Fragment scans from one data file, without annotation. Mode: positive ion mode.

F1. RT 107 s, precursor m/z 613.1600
strong (>30%): 355.122 484.140 567.070 594.249 594.819 595.333
medium (5-30%): 283.171 295.095 311.224 424.422 438.372 443.287 454.087 467.273 485.022 486.821 523.164 540.638 544.903 553.172 555.203 568.275 569.360 577.179 596.020 603.454 604.090
weak (<5%): 583.417

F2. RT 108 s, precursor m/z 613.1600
strong (>30%): 355.132 484.040 594.284 595.185
medium (5-30%): 357.101 425.275 453.166 523.026 544.951 549.626 551.249 554.888 555.727 567.030 568.164 569.374 575.308 576.968 596.094 602.665 603.449 604.213
weak (<5%): 566.085

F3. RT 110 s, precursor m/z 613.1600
strong (>30%): 355.134 484.153 594.323 595.156
medium (5-30%): 283.216 424.296 425.230 439.271 453.246 485.568 523.057 541.050 544.221 545.048 550.423 552.086 553.119 555.197 566.156 566.913 569.516 576.561 577.192 593.800 596.272 603.363 603.953 604.702

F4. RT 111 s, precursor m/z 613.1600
strong (>30%): 355.136 484.051 594.324 595.144
medium (5-30%): 255.150 267.136 357.119 409.268 424.330 439.354 453.221 466.357 485.528 498.089 499.370 523.021 544.839 549.541 552.261 555.126 555.877 566.166 567.170 569.398 576.795 603.558 604.439
weak (<5%): 425.326

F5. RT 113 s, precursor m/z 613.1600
strong (>30%): 355.107 484.163 566.974 594.214 595.141
medium (5-30%): 357.109 424.306 425.246 481.406 523.120 544.855 553.000 555.174 566.109 569.382 577.208 593.126 596.032 603.300 604.071
weak (<5%): 281.315 369.367 522.172 556.009

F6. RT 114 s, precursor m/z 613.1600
strong (>30%): 355.107 484.174 594.468 595.347
medium (5-30%): 255.253 356.209 357.178 411.312 424.279 444.545 453.372 467.384 489.268 523.038 526.361 544.830 545.825 553.850 555.212 566.256 566.945 567.575 568.244 569.234 576.978 603.656
weak (<5%): 465.400 483.409

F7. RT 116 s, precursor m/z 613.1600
strong (>30%): 355.146 484.154 594.280 595.159
medium (5-30%): 356.175 357.157 423.284 424.268 438.236 467.329 501.112 523.020 541.175 543.235 544.934 549.192 552.325 553.202 555.274 566.670 567.307 568.396 569.348 577.203 593.147 596.021 603.380 603.945

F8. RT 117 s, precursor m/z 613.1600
strong (>30%): 355.162 484.179 544.964 555.135 567.009 594.275 594.983 595.720 603.699
medium (5-30%): 356.143 357.011 425.210 466.267 497.289 501.159 521.974 523.094 539.450 541.180 551.353 552.953 566.171 568.139 569.012 569.729 576.301 577.147 582.391

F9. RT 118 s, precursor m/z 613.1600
strong (>30%): 355.147 484.265 545.042 566.982 594.374 594.915 595.614
medium (5-30%): 283.264 357.135 409.141 438.295 441.409 466.162 483.274 523.140 552.358 555.060 559.009 568.236 569.179 569.731 570.441 576.189 576.912 577.652 593.026 603.285 603.982

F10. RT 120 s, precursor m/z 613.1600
strong (>30%): 355.119 484.060 594.189 595.140
medium (5-30%): 255.320 357.095 424.310 438.238 439.310 454.000 466.269 501.195 523.275 533.303 540.085 544.926 553.021 555.118 566.500 567.180 568.178 576.950 582.357 583.275 596.262 603.425 604.052
weak (<5%): 569.264

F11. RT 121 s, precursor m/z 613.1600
strong (>30%): 355.113 484.095 567.013 594.935
medium (5-30%): 357.010 410.237 425.143 466.220 477.003 501.083 523.042 540.193 544.944 555.165 569.564 590.896 594.057 595.941 603.599
weak (<5%): 438.272 522.100 549.466 553.360 566.117

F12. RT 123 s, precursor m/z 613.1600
strong (>30%): 355.048 484.160 594.355 595.256
medium (5-30%): 283.324 356.174 357.197 424.172 441.466 444.514 455.185 467.207 485.095 497.020 523.094 525.296 533.241 544.896 547.360 549.529 552.396 553.143 555.236 566.898 567.430 569.427 603.489 604.392

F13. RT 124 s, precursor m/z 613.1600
strong (>30%): 355.142 484.230 594.330 595.228
medium (5-30%): 283.310 356.247 357.158 424.260 425.164 441.256 500.249 522.311 523.295 541.227 544.902 553.184 555.219 566.356 567.120 568.112 568.839 569.473 576.239 577.183 582.265 593.007 596.267 603.861

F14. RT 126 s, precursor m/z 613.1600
strong (>30%): 355.095 484.056 594.487 595.310
medium (5-30%): 356.137 357.120 424.274 425.312 439.345 464.283 466.376 470.525 501.179 522.339 523.009 540.509 541.104 544.055 544.825 553.159 555.156 566.216 567.139 568.405 569.214 577.186 603.612 604.389

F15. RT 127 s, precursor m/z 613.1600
strong (>30%): 355.113 484.081 567.120 594.271 595.171
medium (5-30%): 357.217 369.092 438.197 453.362 466.163 501.299 522.235 523.117 540.953 545.064 552.281 553.187 555.195 566.332 568.251 569.168 574.963 577.044 582.071 596.096 597.428 603.472 604.223

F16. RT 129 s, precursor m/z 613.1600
strong (>30%): 355.152 484.099 594.509 595.189
medium (5-30%): 283.279 357.091 409.355 410.231 424.288 425.386 439.368 466.259 500.094 552.098 553.485 555.163 566.877 569.180 577.036 585.144 589.899 594.008 603.540 604.141
weak (<5%): 544.345 576.190 604.872

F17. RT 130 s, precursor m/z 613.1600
strong (>30%): 355.032 484.163 594.304 595.174
medium (5-30%): 425.203 438.315 439.284 453.402 465.442 466.329 476.897 485.262 497.000 522.228 522.970 531.913 539.955 545.019 549.494 555.184 555.792 567.044 569.286 570.093 576.352 577.036 603.468 604.239

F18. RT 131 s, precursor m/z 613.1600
strong (>30%): 355.094 484.171 595.022
medium (5-30%): 357.241 438.406 453.298 523.185 544.995 552.568 555.308 561.662 567.180 568.134 569.466 570.120 577.297 590.443 594.164 595.797 603.527 604.293
weak (<5%): 424.269 437.370 477.653 523.807 540.985 576.501 586.372

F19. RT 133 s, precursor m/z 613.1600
strong (>30%): 355.155 484.142 594.329 595.206
medium (5-30%): 357.088 401.372 425.329 438.267 453.313 466.184 467.226 497.246 539.408 541.065 545.081 552.709 554.764 555.349 566.325 567.222 568.290 569.330 576.920 596.162 603.442 604.010
weak (<5%): 283.137 523.080

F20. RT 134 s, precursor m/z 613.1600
strong (>30%): 355.150 484.197 594.331 595.144
medium (5-30%): 283.193 357.083 369.264 424.092 425.294 455.101 481.514 523.072 533.618 541.279 544.955 549.413 553.305 555.296 566.239 566.973 568.099 577.016 582.294 583.435 593.009 596.132 603.336 603.906

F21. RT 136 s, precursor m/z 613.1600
strong (>30%): 355.129 484.178 594.960
medium (5-30%): 356.251 357.132 425.313 477.112 540.352 544.908 553.316 555.112 566.919 569.230 574.986 577.214 594.044 595.676 603.639 604.453
weak (<5%): 466.364 522.406 566.188 567.909

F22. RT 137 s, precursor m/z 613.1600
strong (>30%): 355.165 484.144 594.306 595.141
medium (5-30%): 357.165 413.180 424.426 425.319 437.415 438.379 499.528 523.007 541.354 544.780 551.583 553.224 555.164 563.443 566.908 567.628 569.214 576.647 596.129 602.222 603.598 604.464
weak (<5%): 545.300 577.268

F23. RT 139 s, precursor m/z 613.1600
strong (>30%): 355.099 484.160 566.954 594.485 595.245
medium (5-30%): 357.186 424.279 425.332 437.281 438.251 466.364 467.219 480.442 522.298 523.216 526.998 536.374 544.997 552.076 553.214 555.165 566.082 569.563 577.133 592.031 596.103 603.206 603.934

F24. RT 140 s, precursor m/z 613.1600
strong (>30%): 355.132 484.192 594.346 595.253
medium (5-30%): 357.121 424.164 438.366 439.213 501.950 522.092 523.106 544.763 549.367 555.187 567.033 569.360 576.241 576.929 603.554
weak (<5%): 423.319 425.276 443.280 507.320 526.271 596.242

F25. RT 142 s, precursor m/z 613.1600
strong (>30%): 355.150 484.255 567.099 594.513 595.361 603.363
medium (5-30%): 424.282 425.316 438.325 439.379 453.304 466.323 481.110 485.235 499.918 523.157 541.148 544.959 551.249 555.261 568.280 569.248 569.917 577.136 593.362 596.308 597.819 604.061

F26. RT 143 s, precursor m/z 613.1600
strong (>30%): 355.055 484.222 594.113 595.003 603.291
medium (5-30%): 227.061 357.143 423.340 424.300 425.327 439.255 498.219 523.030 544.890 552.583 553.508 555.143 567.098 568.395 569.336 576.308 583.729 596.019 604.171
weak (<5%): 385.193 466.175 467.329 592.907

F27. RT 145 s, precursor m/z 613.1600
strong (>30%): 355.113 484.182 594.236 595.095
medium (5-30%): 356.205 357.102 424.280 425.214 438.417 523.268 540.907 544.819 552.213 553.138 555.198 566.334 567.175 568.149 569.404 577.108 583.216 596.140 603.345 603.997
weak (<5%): 423.275 480.400

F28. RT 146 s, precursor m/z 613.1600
strong (>30%): 355.140 484.054 594.347 595.222
medium (5-30%): 356.097 357.144 423.262 424.355 425.311 466.551 522.732 523.233 533.276 541.214 544.941 552.637 553.280 555.249 566.873 567.472 569.280 570.813 577.137 583.430 593.000 596.252 603.449 604.114

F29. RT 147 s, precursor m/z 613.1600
strong (>30%): 355.080 484.178 594.299 595.259
medium (5-30%): 356.184 357.102 423.303 424.308 425.177 439.243 445.263 466.954 481.294 483.188 522.128 523.008 541.326 552.075 555.174 567.117 567.998 576.533 583.504 584.538 593.101 603.463 604.162 604.871

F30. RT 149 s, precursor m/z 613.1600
strong (>30%): 355.184 484.141 595.121
medium (5-30%): 356.220 357.186 438.264 439.247 466.313 522.230 523.068 525.071 544.948 553.466 555.210 566.321 567.053 568.959 577.057 594.255 596.151 603.360 604.038
weak (<5%): 211.012 474.941 541.194 568.225 575.096 584.014

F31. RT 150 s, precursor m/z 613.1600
strong (>30%): 355.151 484.152 566.965 594.283 595.218 603.651
medium (5-30%): 211.123 357.053 369.283 424.385 425.240 438.451 439.316 485.185 489.325 523.282 544.896 552.232 555.065 569.402 576.978 583.462 604.550
weak (<5%): 497.184 501.267 538.717 541.009 590.720

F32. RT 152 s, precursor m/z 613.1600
strong (>30%): 355.096 484.072 594.245 595.117
medium (5-30%): 357.116 467.087 522.859 540.957 544.940 553.101 555.129 566.748 567.630 569.281 576.923 603.337 603.957
weak (<5%): 283.282 439.016 481.182 495.446 554.092 593.184

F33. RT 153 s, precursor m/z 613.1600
strong (>30%): 355.125 484.092 594.674 595.424
medium (5-30%): 357.196 409.138 423.374 424.286 439.291 466.434 467.131 497.112 522.983 544.935 555.195 566.049 566.873 569.355 577.064 584.375 603.388 604.432
weak (<5%): 383.278 556.460 582.775

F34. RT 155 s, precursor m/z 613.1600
strong (>30%): 355.150 484.206 555.199 594.503 595.351
medium (5-30%): 347.270 356.185 357.091 423.465 424.323 425.060 439.326 466.272 481.284 523.295 544.966 552.742 566.419 567.068 568.150 569.436 577.065 583.230 593.132 598.318 603.485 604.091
weak (<5%): 526.232

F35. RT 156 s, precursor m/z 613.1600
strong (>30%): 355.142 484.210 594.392 595.247
medium (5-30%): 356.155 357.231 424.360 444.811 513.220 544.975 552.818 554.903 566.996 568.238 570.343 576.840 577.677 603.716
weak (<5%): 283.316 335.411 466.228 469.319 567.588 602.762

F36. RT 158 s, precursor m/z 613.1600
strong (>30%): 355.016 484.161 566.762 594.505 595.282 603.397
medium (5-30%): 228.112 255.143 357.131 424.339 425.245 437.281 444.543 467.325 482.049 501.230 522.261 542.214 545.043 549.768 553.323 554.712 555.256 567.634 568.636 569.289 576.892 596.106

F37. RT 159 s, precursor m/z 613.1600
strong (>30%): 484.160 594.229 595.155 603.500
medium (5-30%): 355.077 357.164 423.336 425.187 522.106 523.095 540.216 544.279 545.057 550.185 552.530 554.096 555.167 566.153 567.027 568.680 569.407 570.343 576.023 577.013 583.249 584.877 596.127
weak (<5%): 501.270

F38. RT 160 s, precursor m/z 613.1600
strong (>30%): 355.160 484.170 566.918 594.232 594.944 595.542
medium (5-30%): 356.257 357.073 424.277 425.285 438.235 439.049 466.285 516.823 522.132 525.355 539.266 545.043 551.428 552.515 553.328 555.187 569.193 576.811 577.332 581.876 593.060 603.501

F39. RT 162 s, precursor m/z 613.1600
strong (>30%): 355.085 484.240 569.254 594.361 595.307
medium (5-30%): 255.180 357.112 424.321 425.333 439.372 466.226 467.310 497.380 525.091 537.459 541.174 544.870 551.096 553.043 555.292 566.835 568.369 577.318 583.272 584.911 596.172 603.344 604.098

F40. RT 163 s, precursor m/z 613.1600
strong (>30%): 355.131 484.167 594.249 595.215
medium (5-30%): 325.266 353.176 357.225 397.096 409.186 424.221 438.235 439.411 485.368 486.995 522.989 541.093 544.757 549.266 552.354 553.271 555.195 566.611 567.287 568.085 569.372 576.740 603.581 604.267

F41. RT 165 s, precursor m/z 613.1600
strong (>30%): 355.131 484.169 567.059 594.373 595.162
medium (5-30%): 283.288 356.201 357.047 423.410 424.190 425.155 438.309 440.441 467.234 481.278 485.245 523.050 540.879 545.058 549.502 555.166 566.207 568.381 577.112 583.367 596.243 603.354 603.873

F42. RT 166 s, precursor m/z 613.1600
strong (>30%): 355.171 484.091 566.782 594.285 595.120
medium (5-30%): 357.134 424.251 437.360 439.449 457.278 498.309 523.313 545.119 553.631 555.409 569.091 569.843 576.483 595.991 603.425 604.256
weak (<5%): 567.403

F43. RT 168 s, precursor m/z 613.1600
strong (>30%): 355.045 484.143 595.133
medium (5-30%): 357.042 424.225 425.266 495.277 523.159 545.098 549.311 553.182 555.167 566.739 569.391 576.806 594.274 596.186 603.490 604.248
weak (<5%): 536.280 577.454 602.365

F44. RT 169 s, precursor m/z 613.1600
strong (>30%): 355.082 484.217 594.957
medium (5-30%): 283.207 356.188 357.036 424.359 425.182 439.440 444.371 453.208 544.744 551.352 555.104 567.016 569.329 577.181 594.092 595.745 604.220
weak (<5%): 423.349 443.185 512.741 522.271 523.270 537.473 552.596 603.449

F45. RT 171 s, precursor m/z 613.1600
strong (>30%): 355.045 484.093 594.329 595.237
medium (5-30%): 356.050 357.212 384.310 424.269 425.256 439.463 465.263 483.272 497.242 500.214 523.449 524.990 544.906 552.309 553.412 555.155 566.303 567.059 569.432 577.084 603.322 603.914 604.465
weak (<5%): 438.352

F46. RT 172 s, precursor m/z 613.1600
strong (>30%): 355.113 484.112 594.179 595.001
medium (5-30%): 283.159 357.134 369.217 424.210 425.239 439.249 453.362 523.120 545.056 552.459 553.346 555.151 566.278 567.060 568.284 569.247 576.813 577.500 595.950 602.196 603.605
weak (<5%): 466.099 501.184 523.998

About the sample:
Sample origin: Mus musculus
Instrument: LTQ FT
Sample: method: nanoDESI, ion trap MS2; material: mouse embryo tissue
Data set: mouse embryo nanoDESI PNAS2013 -- raw Thermo files
Repository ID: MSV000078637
